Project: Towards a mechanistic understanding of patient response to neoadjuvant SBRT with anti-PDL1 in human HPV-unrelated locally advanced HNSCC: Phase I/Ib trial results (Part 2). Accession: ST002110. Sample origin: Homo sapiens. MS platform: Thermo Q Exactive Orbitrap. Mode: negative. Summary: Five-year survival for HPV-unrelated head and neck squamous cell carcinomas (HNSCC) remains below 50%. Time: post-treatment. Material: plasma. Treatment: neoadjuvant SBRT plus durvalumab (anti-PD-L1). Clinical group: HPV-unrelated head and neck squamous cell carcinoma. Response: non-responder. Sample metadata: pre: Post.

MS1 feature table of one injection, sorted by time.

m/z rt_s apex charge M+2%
318.885 49 1.3e5 - -
286.937 49 1.1e5 - -
168.951 49 1.0e5 - -
274.917 49 8.4e4 - -
144.953 49 7.0e4 - -
290.890 49 6.9e4 - -
258.942 49 5.8e4 - -
224.895 49 5.5e4 - -
316.927 49 4.7e4 - -
342.904 49 4.6e4 - -
208.921 49 4.4e4 - -
358.878 49 4.3e4 - -
292.882 49 4.3e4 - -
232.965 49 4.2e4 - -
94.924 49 3.8e4 - -
332.901 49 3.3e4 - -
356.862 49 3.1e4 - -
300.953 49 2.8e4 - -
240.869 49 2.7e4 - -
308.856 49 2.7e4 - -
326.930 49 2.6e4 - -
226.892 49 2.6e4 - -
142.948 49 2.5e4 - -
374.851 49 2.4e4 - -
266.872 49 2.4e4 - -
252.896 49 2.3e4 - -
306.864 49 2.1e4 - -
424.850 49 2.0e4 - -
372.836 49 2.0e4 - -
280.861 49 1.9e4 - -
229.019 49 1.8e4 - -
408.876 49 1.8e4 - -
372.894 49 1.6e4 - -
294.879 49 1.5e4 - -
158.969 49 1.3e4 - -
348.849 49 1.0e4 - -
278.904 49 1.0e4 - -
184.915 49 9.7e3 - -
190.954 49 1.3e5 - -
248.939 49 6.0e4 - -
114.979 49 4.6e4 - -
340.888 49 2.9e4 - -
264.888 49 2.1e4 - -
264.914 49 2.0e4 - -
184.925 49 1.4e4 - -
210.918 49 1.4e4 - -
440.823 49 1.1e4 - -
202.912 49 1.0e4 - -
396.854 49 9.2e3 - -
206.928 50 1.5e5 - -
272.901 50 5.1e4 - -
166.935 50 4.6e4 - -
180.925 50 2.8e4 - -
150.961 50 2.4e4 - -
256.927 50 2.3e4 - -
118.950 50 2.1e4 - -
312.893 50 1.8e4 - -
144.975 50 1.7e4 - -
328.867 50 1.6e4 - -
186.938 50 1.3e4 - -
272.958 50 1.2e4 - -
230.947 50 1.0e4 - -
158.922 50 1.0e4 - -
296.919 50 9.7e3 - -
182.922 50 9.5e3 - -
222.902 50 5.8e4 - -
162.959 50 4.9e4 - -
288.875 50 4.4e4 - -
220.944 50 2.3e4 - -
171.946 50 2.1e4 - -
304.849 50 2.1e4 - -
278.846 50 1.9e4 - -
204.970 50 1.8e4 - -
228.931 50 1.7e4 - -
342.825 50 8.3e3 - -
238.876 50 7.3e3 - -
244.906 51 3.9e4 - -
260.880 51 3.1e4 - -
160.948 51 2.2e4 - -
262.872 51 1.9e4 - -
326.852 51 1.6e4 - -
198.897 51 1.3e4 - -
168.972 51 1.1e4 - -
318.838 51 9.6e3 - -
168.077 51 6.8e3 - -
310.878 51 1.3e4 - -
224.900 51 8.7e3 - -
294.820 51 6.9e3 - -
99.990 52 4.2e4 - -
80.000 52 3.2e4 - -
276.854 52 9.2e3 - -
204.913 52 5.4e4 - -
248.054 52 5.3e4 - -
202.048 52 3.1e4 - -
134.924 52 1.9e4 - -
154.927 52 1.6e4 - -
214.866 52 1.0e4 - -
258.015 52 9.0e3 - -
135.030 53 1.3e5 - -
100.963 53 1.3e5 - -
